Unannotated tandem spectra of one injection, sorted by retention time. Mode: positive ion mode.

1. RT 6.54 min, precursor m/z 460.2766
|mass|Rel. Int.|
|:-:|:-:|
|415.2166|3|
|281.1420|2|
|135.0825|18|
|133.0670|2|
|119.0874|100|
|107.0872|14|
|91.0556|4|
|69.0346|5|

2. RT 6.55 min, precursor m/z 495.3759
|mass|Rel. Int.|
|:-:|:-:|
|441.3444|13|
|205.1257|21|
|165.0936|100|
|149.0989|7|
|137.0978|6|
|136.1409|7|
|123.1188|9|
|109.1030|23|
|107.0877|8|
|105.0716|7|
|95.0872|19|
|93.0714|10|
|81.0710|30|
|69.0712|12|

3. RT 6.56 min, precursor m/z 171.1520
|mass|Rel. Int.|
|:-:|:-:|
|171.1517|68|
|142.1495|3|
|111.8912|2|
|100.1136|7|
|89.0723|72|
|83.0869|25|
|72.0455|100|
|62.8867|2|
|55.0553|20|

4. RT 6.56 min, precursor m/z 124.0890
|mass|Rel. Int.|
|:-:|:-:|
|124.0889|100|
|107.0620|6|
|96.0458|4|
|83.0617|20|
|81.0459|2|

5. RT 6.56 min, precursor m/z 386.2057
|mass|Rel. Int.|
|:-:|:-:|
|164.0404|10|
|130.0519|100|
|123.1186|9|
|122.0288|15|
|121.1029|12|
|107.0874|12|
|93.0713|10|
|88.0406|11|
|84.0457|43|
|81.0710|20|
|79.0554|14|
|76.0228|9|
|67.0554|15|
|56.0506|12|

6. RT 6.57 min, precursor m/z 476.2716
|mass|Rel. Int.|
|:-:|:-:|
|415.2187|5|
|297.1379|11|
|281.1417|4|
|279.1265|4|
|165.0939|6|
|135.0826|22|
|133.0669|53|
|119.0874|100|
|111.0457|4|
|107.0872|26|
|105.0711|7|
|91.0558|4|
|83.0502|6|
|69.0347|5|

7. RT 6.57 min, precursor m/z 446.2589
|mass|Rel. Int.|
|:-:|:-:|
|415.2158|3|
|135.0824|24|
|133.0668|3|
|129.0565|2|
|119.0874|100|
|107.0873|18|
|105.0718|3|
|91.0556|5|
|83.0505|3|
|79.0554|2|
|69.0346|7|

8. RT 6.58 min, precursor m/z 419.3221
|mass|Rel. Int.|
|:-:|:-:|
|359.1653|4|
|276.1778|5|
|228.1167|4|
|211.1772|4|
|169.7992|4|
|149.0257|89|
|141.9360|5|
|121.0308|4|
|85.1025|68|
|71.0866|100|
|63.9080|4|
|60.9386|4|
|60.0541|3|
|57.0710|61|

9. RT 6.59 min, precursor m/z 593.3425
|mass|Rel. Int.|
|:-:|:-:|
|303.1746|38|
|180.1046|100|
|138.0935|10|
|124.0778|21|
|121.0905|3|
|120.0825|6|
|56.9994|2|

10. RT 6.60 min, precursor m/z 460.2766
|mass|Rel. Int.|
|:-:|:-:|
|415.2200|3|
|135.0826|19|
|133.0669|2|
|129.0565|2|
|119.0874|100|
|111.0457|2|
|107.0872|11|
|69.0346|5|

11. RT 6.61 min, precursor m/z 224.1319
|mass|Rel. Int.|
|:-:|:-:|
|224.1316|100|
|165.0571|31|
|155.9772|7|
|141.9611|10|
|121.0668|18|
|119.0509|9|
|113.9656|20|
|97.9704|5|
|95.0506|6|
|93.0714|68|
|91.0556|21|
|79.0555|25|
|60.0819|8|
|58.0662|13|

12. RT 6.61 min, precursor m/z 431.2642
|mass|Rel. Int.|
|:-:|:-:|
|344.1950|6|
|223.1726|39|
|135.0822|15|
|133.0672|24|
|130.0519|100|
|125.0615|6|
|119.0875|42|
|113.0614|9|
|107.0871|14|
|97.0664|9|
|88.0407|8|
|84.0457|43|
|69.0346|5|
|56.0505|8|

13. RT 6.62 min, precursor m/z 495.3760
|mass|Rel. Int.|
|:-:|:-:|
|441.3409|10|
|423.3334|8|
|205.1252|18|
|165.0935|100|
|137.0985|10|
|135.1187|6|
|123.1188|9|
|109.1030|21|
|107.0871|11|
|95.0872|16|
|93.0714|9|
|81.0711|38|
|69.0709|14|
|67.0553|11|

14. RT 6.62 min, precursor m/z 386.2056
|mass|Rel. Int.|
|:-:|:-:|
|223.1725|24|
|139.0233|5|
|130.0519|100|
|125.0615|6|
|122.0289|5|
|113.0614|9|
|97.0663|10|
|93.0713|5|
|88.0406|9|
|84.0457|64|
|81.0712|5|
|79.0554|7|
|69.0710|6|
|56.0506|14|

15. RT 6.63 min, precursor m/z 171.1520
|mass|Rel. Int.|
|:-:|:-:|
|171.1517|73|
|135.9678|3|
|100.1135|6|
|89.0723|88|
|83.0866|22|
|74.9755|3|
|72.0455|100|
|55.0554|26|

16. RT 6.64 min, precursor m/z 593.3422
|mass|Rel. Int.|
|:-:|:-:|
|455.3472|3|
|386.3360|3|
|303.1750|43|
|180.1047|100|
|164.0732|4|
|138.0937|6|
|136.1150|4|
|124.0775|24|
|121.0906|3|
|120.0827|3|
|110.0988|2|
|69.9862|2|

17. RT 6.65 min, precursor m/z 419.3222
|mass|Rel. Int.|
|:-:|:-:|
|272.7594|4|
|214.7857|4|
|209.2203|4|
|196.7796|4|
|149.0257|88|
|122.0279|4|
|85.1025|64|
|81.0709|4|
|77.9582|3|
|71.0867|100|
|57.0710|51|

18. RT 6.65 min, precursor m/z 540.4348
|mass|Rel. Int.|
|:-:|:-:|
|491.4908|6|
|441.3414|20|
|423.3322|12|
|363.1173|8|
|285.9013|6|
|205.1258|8|
|203.1105|7|
|165.0936|100|
|149.0979|9|
|121.1026|9|
|109.1028|11|
|95.0869|17|
|81.0711|20|
|69.0709|10|

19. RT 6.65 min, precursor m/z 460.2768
|mass|Rel. Int.|
|:-:|:-:|
|415.2166|3|
|281.1426|2|
|135.0825|18|
|119.0874|100|
|107.0872|15|
|91.0556|4|
|69.0346|5|

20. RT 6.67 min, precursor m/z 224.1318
|mass|Rel. Int.|
|:-:|:-:|
|224.1315|100|
|200.9756|6|
|165.0572|34|
|159.9716|8|
|155.9769|5|
|141.9609|13|
|121.0667|20|
|119.0510|9|
|113.9654|20|
|93.0714|65|
|91.0556|22|
|79.0555|26|
|60.0819|10|
|58.0662|14|

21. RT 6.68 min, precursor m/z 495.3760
|mass|Rel. Int.|
|:-:|:-:|
|441.3394|12|
|205.1257|20|
|165.0937|100|
|137.0981|11|
|123.1188|8|
|119.0875|9|
|109.1031|19|
|107.0875|8|
|99.0819|10|
|95.0869|21|
|93.0712|9|
|81.0711|38|
|69.0710|16|
|67.0553|11|

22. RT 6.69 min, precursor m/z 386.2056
|mass|Rel. Int.|
|:-:|:-:|
|223.1728|32|
|130.0520|100|
|125.0617|10|
|122.0290|6|
|113.0617|8|
|97.0663|9|
|95.0870|5|
|93.0714|6|
|88.0405|8|
|84.0457|56|
|81.0713|7|
|79.0555|8|
|67.0555|5|
|56.0506|16|

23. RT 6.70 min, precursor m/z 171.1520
|mass|Rel. Int.|
|:-:|:-:|
|171.1518|81|
|148.9069|3|
|102.0055|3|
|100.1141|5|
|89.0723|87|
|83.0868|25|
|72.0455|100|
|55.0554|21|

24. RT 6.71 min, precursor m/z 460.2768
|mass|Rel. Int.|
|:-:|:-:|
|415.2170|3|
|281.1423|2|
|135.0825|18|
|133.0670|2|
|119.0874|100|
|107.0872|13|
|91.0556|4|
|69.0346|5|

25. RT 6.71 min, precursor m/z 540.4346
|mass|Rel. Int.|
|:-:|:-:|
|441.3429|20|
|423.3317|8|
|205.1252|12|
|165.0937|100|
|149.0985|6|
|137.1343|6|
|137.0980|6|
|123.1190|7|
|109.1029|15|
|95.0870|13|
|81.0713|23|
|69.0711|8|
|67.0554|11|
|55.0554|8|

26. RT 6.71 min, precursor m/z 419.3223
|mass|Rel. Int.|
|:-:|:-:|
|403.3268|5|
|149.0257|79|
|127.1503|5|
|121.0304|6|
|111.9889|4|
|85.1025|50|
|71.9597|4|
|71.0867|100|
|65.9599|4|
|57.0710|61|

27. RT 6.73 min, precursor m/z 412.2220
|mass|Rel. Int.|
|:-:|:-:|
|189.1667|15|
|164.0401|53|
|146.0291|9|
|133.1032|12|
|130.0520|11|
|122.0290|100|
|119.0874|16|
|118.0339|10|
|105.0716|20|
|93.0713|6|
|91.0556|20|
|81.0711|8|
|79.0554|8|
|76.0227|25|

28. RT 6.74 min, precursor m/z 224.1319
|mass|Rel. Int.|
|:-:|:-:|
|224.1315|100|
|200.9754|15|
|165.0572|41|
|159.9716|12|
|155.9773|15|
|141.9609|17|
|121.0667|21|
|113.9655|26|
|97.9703|10|
|93.0713|87|
|91.0555|28|
|79.0554|29|
|60.0820|12|
|58.0663|19|

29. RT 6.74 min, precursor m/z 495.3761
|mass|Rel. Int.|
|:-:|:-:|
|441.3428|9|
|423.3331|5|
|205.1253|18|
|165.0936|100|
|149.0983|9|
|137.0984|6|
|135.1190|5|
|109.1029|18|
|107.0875|6|
|95.0869|16|
|93.0711|7|
|81.0712|26|
|69.0710|10|
|67.0554|8|

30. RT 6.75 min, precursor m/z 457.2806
|mass|Rel. Int.|
|:-:|:-:|
|189.1663|14|
|165.0933|11|
|164.0401|68|
|146.0289|10|
|133.1030|12|
|122.0290|100|
|119.0873|17|
|118.0339|13|
|105.0716|17|
|91.0558|15|
|81.0710|9|
|79.0554|8|
|76.0227|26|
|67.0554|7|

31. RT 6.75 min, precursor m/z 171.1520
|mass|Rel. Int.|
|:-:|:-:|
|171.1519|83|
|125.9514|3|
|100.1136|6|
|89.0723|84|
|85.0602|2|
|83.0869|27|
|72.0816|3|
|72.0456|100|
|55.0554|21|

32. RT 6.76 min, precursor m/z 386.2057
|mass|Rel. Int.|
|:-:|:-:|
|239.1495|2|
|223.1726|9|
|130.0519|100|
|122.0290|3|
|113.0614|3|
|97.0662|3|
|93.0713|2|
|88.0403|2|
|84.0457|52|
|81.0712|3|
|79.0556|2|
|56.0506|12|

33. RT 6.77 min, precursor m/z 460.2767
|mass|Rel. Int.|
|:-:|:-:|
|281.1419|2|
|165.0939|3|
|135.0826|18|
|119.0875|100|
|107.0872|15|
|91.0556|4|
|69.0346|6|

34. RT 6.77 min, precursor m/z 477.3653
|mass|Rel. Int.|
|:-:|:-:|
|205.1260|11|
|191.1103|6|
|165.0936|100|
|149.0981|7|
|137.0980|8|
|119.0876|6|
|109.1029|13|
|107.0871|6|
|95.0869|16|
|93.0713|6|
|81.0712|20|
|69.0710|11|
|67.0553|8|
|55.0554|7|

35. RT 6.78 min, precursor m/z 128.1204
|mass|Rel. Int.|
|:-:|:-:|
|128.1200|6|
|111.0934|100|
|105.8777|3|
|105.0929|3|
|100.0773|4|
|86.0613|8|
|85.0774|11|
|82.0663|30|
|70.0663|80|
|68.0507|4|
|59.0616|4|
|58.0662|14|
|55.0552|7|

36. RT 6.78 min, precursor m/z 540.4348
|mass|Rel. Int.|
|:-:|:-:|
|441.3413|15|
|423.3322|9|
|205.1251|18|
|203.1099|6|
|165.0935|100|
|149.0985|5|
|137.0985|6|
|123.1188|5|
|109.1030|15|
|107.0873|5|
|95.0870|16|
|93.0714|6|
|81.0711|15|
|69.0711|7|

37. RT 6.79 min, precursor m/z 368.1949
|mass|Rel. Int.|
|:-:|:-:|
|239.1504|3|
|130.0520|100|
|84.0457|70|
|56.0506|19|

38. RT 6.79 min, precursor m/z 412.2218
|mass|Rel. Int.|
|:-:|:-:|
|189.1669|14|
|164.0401|54|
|146.0292|10|
|133.1033|12|
|130.0519|9|
|122.0289|100|
|119.0874|18|
|118.0339|9|
|105.0715|21|
|91.0556|21|
|81.0711|9|
|79.0554|9|
|76.0227|27|
|67.0553|9|

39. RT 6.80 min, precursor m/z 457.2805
|mass|Rel. Int.|
|:-:|:-:|
|189.1664|14|
|165.0934|13|
|164.0401|86|
|146.0293|10|
|133.1031|7|
|130.0523|10|
|122.0289|100|
|119.0874|12|
|118.0339|8|
|109.1030|8|
|105.0715|17|
|91.0555|14|
|81.0712|10|
|76.0227|17|

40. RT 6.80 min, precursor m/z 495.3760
|mass|Rel. Int.|
|:-:|:-:|
|441.3427|8|
|205.1255|17|
|203.1096|6|
|165.0936|100|
|149.0985|7|
|137.0983|7|
|123.1186|7|
|109.1030|14|
|107.0871|9|
|95.0870|14|
|93.0713|7|
|81.0712|22|
|69.0710|12|
|67.0553|9|

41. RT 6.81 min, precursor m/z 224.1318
|mass|Rel. Int.|
|:-:|:-:|
|224.1314|100|
|165.0571|35|
|159.9715|9|
|141.9608|16|
|121.0667|22|
|119.0509|7|
|113.9655|27|
|97.9703|8|
|93.0713|70|
|91.0557|20|
|79.0554|25|
|77.0397|7|
|60.0819|11|
|58.0662|13|

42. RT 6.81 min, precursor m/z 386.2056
|mass|Rel. Int.|
|:-:|:-:|
|223.1728|4|
|130.0520|100|
|84.0457|50|
|56.0506|12|

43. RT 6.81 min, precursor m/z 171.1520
|mass|Rel. Int.|
|:-:|:-:|
|171.1519|74|
|137.0021|3|
|127.0748|3|
|108.9263|3|
|104.8670|3|
|100.1135|7|
|93.8748|3|
|89.0724|77|
|83.0869|25|
|79.9567|2|
|72.0456|100|
|62.9969|2|
|62.0214|3|
|55.0554|23|

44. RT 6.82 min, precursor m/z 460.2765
|mass|Rel. Int.|
|:-:|:-:|
|415.2177|3|
|281.1420|2|
|165.0934|7|
|135.0826|19|
|133.0673|2|
|130.0520|28|
|119.0875|100|
|107.0872|14|
|105.0716|3|
|91.0557|5|
|84.0457|12|
|69.0346|5|
|56.0506|3|

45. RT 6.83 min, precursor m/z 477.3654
|mass|Rel. Int.|
|:-:|:-:|
|205.1250|16|
|165.0936|100|
|137.0982|6|
|130.0520|30|
|123.1186|8|
|119.0871|9|
|109.1025|14|
|107.0872|8|
|105.0716|7|
|95.0869|17|
|84.0457|8|
|81.0711|21|
|69.0710|11|
|67.0553|8|

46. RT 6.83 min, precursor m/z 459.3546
|mass|Rel. Int.|
|:-:|:-:|
|205.1254|10|
|165.0936|100|
|135.0824|19|
|130.0519|81|
|119.0874|78|
|109.1029|10|
|107.0873|11|
|105.0714|13|
|95.0870|12|
|93.0713|10|
|91.0557|8|
|84.0457|32|
|81.0710|15|
|67.0554|9|

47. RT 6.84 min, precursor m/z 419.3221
|mass|Rel. Int.|
|:-:|:-:|
|177.1766|4|
|149.0258|75|
|127.1500|5|
|121.0304|5|
|106.0900|3|
|85.1024|50|
|74.8948|3|
|71.0867|100|
|69.0707|4|
|57.0710|52|

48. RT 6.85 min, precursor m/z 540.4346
|mass|Rel. Int.|
|:-:|:-:|
|441.3436|17|
|423.3313|6|
|205.1255|18|
|203.1095|6|
|165.0935|100|
|149.0983|5|
|109.1029|13|
|107.0872|8|
|99.0818|6|
|95.0869|14|
|93.0713|7|
|81.0712|18|
|69.0709|6|
|67.0554|5|

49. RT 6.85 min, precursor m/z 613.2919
|mass|Rel. Int.|
|:-:|:-:|
|498.2964|19|
|480.2842|32|
|462.2740|71|
|337.2580|18|
|209.1358|25|
|159.1197|16|
|157.1037|19|
|145.1036|14|
|133.1031|14|
|126.0239|100|
|119.0873|13|
|107.0872|13|
|105.0713|16|
|95.0869|13|

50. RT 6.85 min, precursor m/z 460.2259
|mass|Rel. Int.|
|:-:|:-:|
|415.2165|3|
|165.0935|7|
|135.0825|20|
|133.0671|3|
|130.0519|30|
|119.0874|100|
|107.0872|15|
|105.0716|3|
|93.0714|2|
|91.0556|6|
|84.0456|12|
|81.0711|2|
|69.0346|4|
|56.0506|3|

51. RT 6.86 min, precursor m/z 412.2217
|mass|Rel. Int.|
|:-:|:-:|
|189.1666|15|
|164.0400|48|
|146.0295|10|
|133.1032|9|
|130.0518|13|
|122.0289|100|
|119.0873|17|
|118.0340|8|
|105.0714|23|
|91.0557|21|
|81.0711|10|
|79.0554|10|
|76.0227|26|
|67.0555|8|

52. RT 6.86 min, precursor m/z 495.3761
|mass|Rel. Int.|
|:-:|:-:|
|441.3424|7|
|205.1250|14|
|203.1097|7|
|165.0936|100|
|137.0983|8|
|123.1185|8|
|109.1030|19|
|107.0873|10|
|99.0820|12|
|95.0871|16|
|93.0713|8|
|81.0711|34|
|69.0711|14|
|67.0554|11|

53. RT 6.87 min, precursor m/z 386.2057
|mass|Rel. Int.|
|:-:|:-:|
|239.1500|4|
|223.1725|8|
|130.0519|100|
|122.0288|2|
|97.0663|3|
|84.0457|53|
|81.0709|2|
|79.0555|3|
|69.0710|2|
|56.0506|13|

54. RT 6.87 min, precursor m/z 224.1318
|mass|Rel. Int.|
|:-:|:-:|
|224.1315|100|
|165.0572|33|
|159.9713|14|
|155.9770|8|
|141.9607|16|
|121.0666|22|
|119.0514|7|
|113.9655|30|
|97.9701|9|
|93.0714|72|
|91.0556|22|
|79.0554|26|
|60.0818|10|
|58.0663|16|

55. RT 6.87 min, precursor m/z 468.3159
|mass|Rel. Int.|
|:-:|:-:|
|468.3146|15|
|450.3045|5|
|184.0762|72|
|125.0018|19|
|104.1086|100|
|98.9858|3|
|86.0977|41|
|71.0739|6|
|60.0819|15|
|57.0709|4|

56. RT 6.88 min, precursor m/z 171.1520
|mass|Rel. Int.|
|:-:|:-:|
|171.1519|74|
|113.1092|3|
|107.8518|2|
|100.1135|9|
|96.9846|3|
|89.0723|84|
|83.0868|26|
|72.0455|100|
|62.0919|2|
|55.0554|19|

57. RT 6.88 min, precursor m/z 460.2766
|mass|Rel. Int.|
|:-:|:-:|
|415.2152|2|
|165.0934|4|
|135.0825|19|
|130.0519|12|
|119.0874|100|
|107.0872|14|
|91.0556|5|
|84.0457|6|
|83.0505|2|
|69.0346|4|

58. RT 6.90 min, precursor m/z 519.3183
|mass|Rel. Int.|
|:-:|:-:|
|471.2918|9|
|282.2834|12|
|264.2722|100|
|252.2716|17|
|202.0198|7|
|95.0869|12|
|93.0714|7|
|82.0665|28|
|81.0711|10|
|69.0710|8|
|67.0554|11|
|57.0711|6|
|56.0507|10|
|55.0553|7|

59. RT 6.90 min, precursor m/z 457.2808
|mass|Rel. Int.|
|:-:|:-:|
|189.1669|20|
|165.0939|31|
|164.0403|99|
|146.0295|13|
|133.1030|12|
|130.0520|21|
|123.1186|12|
|122.0289|100|
|119.0875|13|
|118.0341|14|
|105.0715|15|
|81.0713|18|
|76.0227|15|
|67.0553|20|

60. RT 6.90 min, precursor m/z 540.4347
|mass|Rel. Int.|
|:-:|:-:|
|441.3433|27|
|423.3304|6|
|205.1253|18|
|203.1095|7|
|165.0935|100|
|137.0981|7|
|109.1030|17|
|107.0871|8|
|95.0868|17|
|93.0714|7|
|91.0555|5|
|81.0712|30|
|69.0710|12|
|55.0552|5|

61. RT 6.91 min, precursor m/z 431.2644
|mass|Rel. Int.|
|:-:|:-:|
|223.1725|11|
|133.0668|18|
|130.0520|100|
|119.0875|5|
|84.0457|39|
|64.9515|3|
|56.0506|7|

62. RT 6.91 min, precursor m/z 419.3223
|mass|Rel. Int.|
|:-:|:-:|
|312.9199|4|
|306.1852|4|
|183.8436|4|
|149.0257|70|
|127.1496|6|
|85.1025|57|
|71.0867|100|
|57.0710|54|

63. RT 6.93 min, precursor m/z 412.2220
|mass|Rel. Int.|
|:-:|:-:|
|189.1665|14|
|164.0404|48|
|146.0292|9|
|133.1033|8|
|130.0518|10|
|122.0290|100|
|119.0872|15|
|118.0342|8|
|105.0717|18|
|91.0556|21|
|84.0455|9|
|81.0713|9|
|79.0554|8|
|76.0227|27|

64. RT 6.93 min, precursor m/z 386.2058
|mass|Rel. Int.|
|:-:|:-:|
|223.1727|8|
|139.9553|3|
|130.0519|100|
|122.0284|4|
|97.0662|3|
|93.0712|3|
|88.0405|3|
|84.0457|52|
|81.0711|4|
|67.0554|2|
|61.0238|3|
|56.0506|13|
|53.9829|2|

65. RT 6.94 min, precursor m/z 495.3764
|mass|Rel. Int.|
|:-:|:-:|
|441.3423|9|
|205.1253|18|
|203.1098|5|
|184.0771|7|
|165.0937|100|
|137.1345|10|
|123.1187|7|
|109.1029|16|
|107.0871|10|
|95.0870|13|
|93.0714|7|
|81.0711|35|
|69.0710|10|
|67.0552|7|

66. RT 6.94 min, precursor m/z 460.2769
|mass|Rel. Int.|
|:-:|:-:|
|415.2165|4|
|281.1429|3|
|165.0936|3|
|135.0825|18|
|133.0668|2|
|130.0520|7|
|119.0874|100|
|107.0871|14|
|91.0557|5|
|84.0457|4|
|69.0346|4|

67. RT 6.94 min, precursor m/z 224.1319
|mass|Rel. Int.|
|:-:|:-:|
|224.1316|100|
|200.9758|9|
|165.0572|38|
|159.9716|9|
|155.9770|9|
|141.9608|18|
|121.0666|20|
|113.9654|29|
|97.9702|8|
|93.0714|82|
|91.0557|20|
|79.0554|30|
|60.0819|10|
|58.0662|17|

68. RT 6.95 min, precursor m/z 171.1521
|mass|Rel. Int.|
|:-:|:-:|
|171.1516|69|
|166.8096|3|
|142.1490|4|
|113.1091|4|
|100.1129|4|
|89.0723|87|
|83.0869|26|
|76.9582|3|
|74.0014|3|
|72.0455|100|
|55.0554|19|
|51.9901|2|

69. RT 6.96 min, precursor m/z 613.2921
|mass|Rel. Int.|
|:-:|:-:|
|498.2943|25|
|480.2852|57|
|462.2742|92|
|337.2576|26|
|209.1358|28|
|199.1510|17|
|183.1191|18|
|159.1193|18|
|157.1033|23|
|126.0238|100|
|119.0874|17|
|107.0872|18|
|95.0868|16|
|81.0711|20|

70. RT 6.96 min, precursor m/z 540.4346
|mass|Rel. Int.|
|:-:|:-:|
|441.3434|14|
|423.3324|7|
|385.2793|11|
|219.8398|5|
|205.1257|17|
|179.0735|11|
|165.0938|100|
|109.1028|13|
|107.0871|10|
|95.0870|15|
|93.0712|10|
|81.0712|22|
|67.0554|5|
|57.0710|6|

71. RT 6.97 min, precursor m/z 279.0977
|mass|Rel. Int.|
|:-:|:-:|
|279.0977|93|
|219.0606|37|
|205.0888|4|
|201.0496|32|
|173.0540|8|
|171.0378|3|
|149.0257|100|
|142.1804|3|
|97.9649|3|
|67.0021|3|
|61.0401|3|
|57.0710|6|

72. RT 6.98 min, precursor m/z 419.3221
|mass|Rel. Int.|
|:-:|:-:|
|160.1250|6|
|149.0256|79|
|145.0163|4|
|85.1025|62|
|71.0866|100|
|57.0710|50|

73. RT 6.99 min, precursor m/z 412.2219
|mass|Rel. Int.|
|:-:|:-:|
|189.1668|14|
|164.0403|54|
|146.0290|13|
|133.1037|9|
|130.0518|14|
|122.0289|100|
|119.0874|19|
|118.0339|8|
|105.0715|17|
|91.0556|21|
|81.0709|8|
|79.0553|7|
|76.0227|30|
|67.0553|10|

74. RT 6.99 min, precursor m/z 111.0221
|mass|Rel. Int.|
|:-:|:-:|
|97.0110|34|
|94.0665|6|
|94.0301|3|
|88.0906|3|
|88.0056|100|
|87.0056|4|
|83.0617|4|
|78.9999|4|
|77.9999|4|
|77.0598|3|
|70.0662|66|
|69.0462|3|
|68.0505|6|
|61.9277|3|

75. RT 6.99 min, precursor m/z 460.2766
|mass|Rel. Int.|
|:-:|:-:|
|415.2177|4|
|281.1433|2|
|135.0825|24|
|133.0668|2|
|130.0518|6|
|119.0874|100|
|107.0872|15|
|91.0557|4|
|84.0457|2|
|69.0345|5|

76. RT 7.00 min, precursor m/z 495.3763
|mass|Rel. Int.|
|:-:|:-:|
|385.2771|11|
|205.1259|19|
|179.0723|7|
|165.0934|100|
|137.0984|7|
|119.0875|8|
|109.1030|19|
|107.0874|8|
|95.0869|14|
|93.0713|11|
|81.0711|38|
|79.0554|7|
|69.0709|17|
|67.0553|9|

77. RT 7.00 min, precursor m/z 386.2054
|mass|Rel. Int.|
|:-:|:-:|
|347.7951|3|
|205.1622|3|
|153.8614|3|
|130.0520|100|
|122.0297|3|
|102.0569|3|
|93.0714|4|
|88.0401|3|
|84.0457|52|
|81.0712|3|
|79.0555|5|
|67.0551|2|
|56.0506|16|
|55.0552|3|

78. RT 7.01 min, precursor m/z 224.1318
|mass|Rel. Int.|
|:-:|:-:|
|224.1317|100|
|165.0571|37|
|159.9717|18|
|155.9769|12|
|141.9609|23|
|121.0666|20|
|119.0511|10|
|113.9654|35|
|97.9702|11|
|93.0714|82|
|91.0556|24|
|79.0554|30|
|58.0662|14|
|56.9433|10|

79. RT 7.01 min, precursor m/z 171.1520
|mass|Rel. Int.|
|:-:|:-:|
|171.1517|65|
|111.0930|3|
|106.0357|3|
|100.1138|5|
|89.9418|3|
|89.0723|79|
|83.0869|24|
|79.0552|3|
|74.0243|3|
|72.0455|100|
|55.0554|20|

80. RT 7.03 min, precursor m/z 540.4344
|mass|Rel. Int.|
|:-:|:-:|
|441.3416|16|
|385.2788|8|
|205.1255|18|
|203.1082|9|
|179.0727|11|
|165.0935|100|
|123.1185|7|
|121.1035|5|
|119.0872|5|
|109.1028|15|
|107.0873|7|
|95.0871|16|
|81.0711|29|
|69.0710|9|

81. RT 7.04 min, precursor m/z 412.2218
|mass|Rel. Int.|
|:-:|:-:|
|189.1665|18|
|164.0400|60|
|146.0286|13|
|133.1031|11|
|130.0520|16|
|122.0290|100|
|119.0874|19|
|118.0338|12|
|105.0717|24|
|93.0716|11|
|91.0557|29|
|81.0711|14|
|76.0228|31|
|67.0555|14|

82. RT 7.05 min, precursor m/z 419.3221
|mass|Rel. Int.|
|:-:|:-:|
|406.1367|4|
|149.0257|65|
|96.0492|4|
|92.1209|3|
|85.1025|44|
|81.0470|4|
|71.0867|100|
|57.0710|46|
|55.9755|3|

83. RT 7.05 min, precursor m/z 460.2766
|mass|Rel. Int.|
|:-:|:-:|
|415.2172|3|
|135.0825|19|
|133.0668|2|
|130.0520|5|
|119.0874|100|
|107.0872|13|
|91.0556|5|
|84.0457|2|
|83.0504|2|
|69.0347|5|

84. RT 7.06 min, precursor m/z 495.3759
|mass|Rel. Int.|
|:-:|:-:|
|441.3430|10|
|205.1254|17|
|184.0765|10|
|165.0935|100|
|137.0981|9|
|109.1030|19|
|107.0871|11|
|104.1090|11|
|95.0871|21|
|93.0714|11|
|81.0710|36|
|69.0708|9|
|67.0552|12|
|55.0553|10|

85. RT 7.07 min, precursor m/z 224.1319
|mass|Rel. Int.|
|:-:|:-:|
|224.1315|100|
|165.0573|36|
|159.9714|17|
|155.9773|9|
|141.9612|23|
|121.0666|22|
|119.0512|8|
|113.9655|34|
|97.9702|11|
|93.0713|72|
|91.0556|19|
|79.0554|27|
|60.0818|8|
|58.0662|15|

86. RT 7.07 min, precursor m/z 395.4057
|mass|Rel. Int.|
|:-:|:-:|
|395.4052|80|
|378.3769|4|
|322.3144|4|
|321.9281|2|
|256.2663|4|
|123.1188|37|
|95.0870|4|
|84.0821|100|
|81.0711|16|
|58.0663|56|
|57.0709|5|

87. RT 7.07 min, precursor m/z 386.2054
|mass|Rel. Int.|
|:-:|:-:|
|292.9660|5|
|223.1729|10|
|180.8354|4|
|130.0520|100|
|125.0618|6|
|122.0289|6|
|97.0665|4|
|95.0871|6|
|84.0821|16|
|84.0457|60|
|76.0228|4|
|69.0708|4|
|56.0506|10|

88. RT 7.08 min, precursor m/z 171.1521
|mass|Rel. Int.|
|:-:|:-:|
|171.1519|75|
|112.9128|4|
|100.1138|8|
|89.0723|91|
|83.0869|29|
|72.0456|100|
|63.9830|3|
|55.0555|25|

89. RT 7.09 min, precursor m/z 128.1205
|mass|Rel. Int.|
|:-:|:-:|
|128.1203|8|
|111.0935|100|
|100.0887|3|
|86.0613|6|
|85.0774|19|
|82.0664|12|
|70.0663|50|
|68.0506|3|
|59.0616|4|
|58.0663|8|

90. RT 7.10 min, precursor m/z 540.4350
|mass|Rel. Int.|
|:-:|:-:|
|441.3430|19|
|205.1246|18|
|191.1107|8|
|179.0731|13|
|165.0936|100|
|136.9065|7|
|135.1197|8|
|109.1027|14|
|107.0873|7|
|105.0714|7|
|95.0869|19|
|93.0712|8|
|81.0711|26|
|69.0712|11|

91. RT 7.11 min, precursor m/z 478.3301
|mass|Rel. Int.|
|:-:|:-:|
|478.3289|100|
|434.2655|9|
|337.2772|13|
|165.0933|10|
|106.1418|5|
|91.8908|5|
|81.0711|10|
|67.0553|8|
|56.0023|4|

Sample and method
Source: Mus musculus
Mass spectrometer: Q Exactive
Study: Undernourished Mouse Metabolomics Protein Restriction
